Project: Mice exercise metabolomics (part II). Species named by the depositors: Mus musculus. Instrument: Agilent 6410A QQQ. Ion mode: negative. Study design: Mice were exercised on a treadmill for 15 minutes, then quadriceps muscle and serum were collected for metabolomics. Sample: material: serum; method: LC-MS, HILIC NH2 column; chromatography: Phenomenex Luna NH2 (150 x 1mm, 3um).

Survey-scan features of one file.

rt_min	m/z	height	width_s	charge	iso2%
3.17	293.180	6.8e3	9	1	9
3.23	349.206	4.5e3	8	1	-
3.25	279.164	2.4e3	9	1	-
3.30	285.101	3.7e3	144	1	-
3.32	265.149	1.2e4	9	1	8
3.33	325.185	8.9e3	9	1	9
3.42	311.169	6.3e3	9	1	-
3.42	339.327	2.4e3	10	-	-
3.53	311.296	7.6e3	11	1	-
3.73	283.265	3.8e5	12	1	2
3.73	379.252	3.7e3	13	1	11
3.78	207.070	1.3e4	147	-	-
3.80	209.068	3.1e3	68	1	-
3.83	281.249	3.1e3	15	-	-
3.85	245.044	1.4e4	58	1	-
3.85	269.249	7.2e3	13	1	-
3.88	251.096	4.7e3	12	1	-
3.90	247.042	1.8e4	129	-	-
3.95	351.222	2.5e3	10	-	-
3.97	255.234	1.9e5	14	1	2
4.03	193.055	2.7e3	87	-	-
4.08	176.046	2.7e3	117	-	-
4.15	241.218	5.0e3	14	-	-
4.20	248.973	8.6e3	56	-	-
4.22	210.933	3.9e3	145	-	-
4.28	227.202	1.0e4	18	-	-
4.35	313.218	8.9e3	16	1	-
4.45	301.217	2.8e3	20	-	-
4.48	303.233	4.5e3	16	1	-
4.50	172.959	4.5e3	147	-	-
4.57	175.044	1.6e4	138	-	-
4.60	286.912	3.0e3	122	-	-
4.60	193.055	2.8e3	37	-	-
4.62	299.203	1.2e4	18	1	-
4.67	232.925	4.4e3	128	-	-
4.73	199.171	3.6e3	21	1	-
4.85	286.914	2.9e3	10	-	-
4.87	208.935	8.4e3	144	-	-
4.92	249.037	6.1e3	140	-	-
4.92	286.911	2.8e3	6	-	-
4.93	980.016	8.5e4	50	1	4
4.95	955.973	6.7e4	27	1	33
4.95	978.979	2.7e4	3	-	-
4.95	805.985	2.3e4	4	1	-
4.95	119.036	1.4e4	4	1	-
4.95	982.995	7.3e3	4	-	-
4.95	232.926	4.6e3	40	-	-
4.95	1040.039	4.2e3	4	1	-
4.95	705.991	3.0e3	3	-	-
4.95	1033.989	3.0e3	3	-	-
5.02	283.272	4.0e3	11	1	-
5.05	261.063	4.7e3	8	1	39
5.07	285.104	3.5e3	11	1	-
5.08	172.966	4.6e3	11	-	-
5.10	207.078	1.3e4	9	-	-
5.12	247.050	1.5e4	9	-	-
5.15	175.050	1.7e4	11	-	-
5.15	208.942	8.3e3	11	-	-
5.15	210.941	3.9e3	9	-	-
5.15	134.902	2.3e3	9	-	-
5.27	286.912	3.2e3	38	-	-
5.28	248.974	8.0e3	256	-	-
5.37	283.265	4.0e3	253	-	-
5.38	255.234	7.2e3	253	-	-
5.42	249.039	6.5e3	10	-	-
5.42	171.140	3.1e3	119	-	-
5.47	285.102	3.5e3	31	-	-
5.73	157.124	5.1e3	102	-	-
5.78	193.055	2.7e3	48	-	-
5.95	210.933	3.9e3	116	-	-
6.17	258.922	3.3e3	171	-	-
6.47	261.058	4.5e3	171	-	-
6.52	143.109	7.3e3	16	1	-
6.57	193.055	2.4e3	38	-	-
7.00	129.093	2.4e3	16	-	-
7.03	193.055	2.6e3	168	-	-
7.15	175.044	1.7e4	257	-	-
7.17	285.102	3.8e3	184	1	-
7.35	115.078	6.2e3	10	-	-
7.42	207.071	1.3e4	253	-	-
7.52	242.177	1.4e4	10	1	-
7.53	278.152	2.8e3	8	-	-
7.53	154.948	2.4e3	217	-	-
7.55	278.154	2.5e3	12	-	-
7.63	391.286	2.7e3	9	1	-
7.68	176.046	2.4e3	253	-	-
8.16	121.031	5.4e3	11	1	-
8.66	274.052	2.4e3	9	-	-
9.01	232.926	5.5e3	253	-	-
9.01	286.913	4.3e3	207	-	-
9.03	195.812	2.4e3	254	-	-
9.10	967.000	3.8e3	66	-	-
9.10	982.019	2.6e3	253	-	-
9.15	285.101	3.2e3	42	-	-
9.15	197.809	3.1e3	259	-	-
9.23	172.959	4.8e3	254	1	-
9.28	141.018	2.4e3	133	-	-
9.30	274.053	2.4e3	35	-	-
9.33	248.045	2.5e3	21	-	-
9.36	208.936	1.1e4	249	-	-
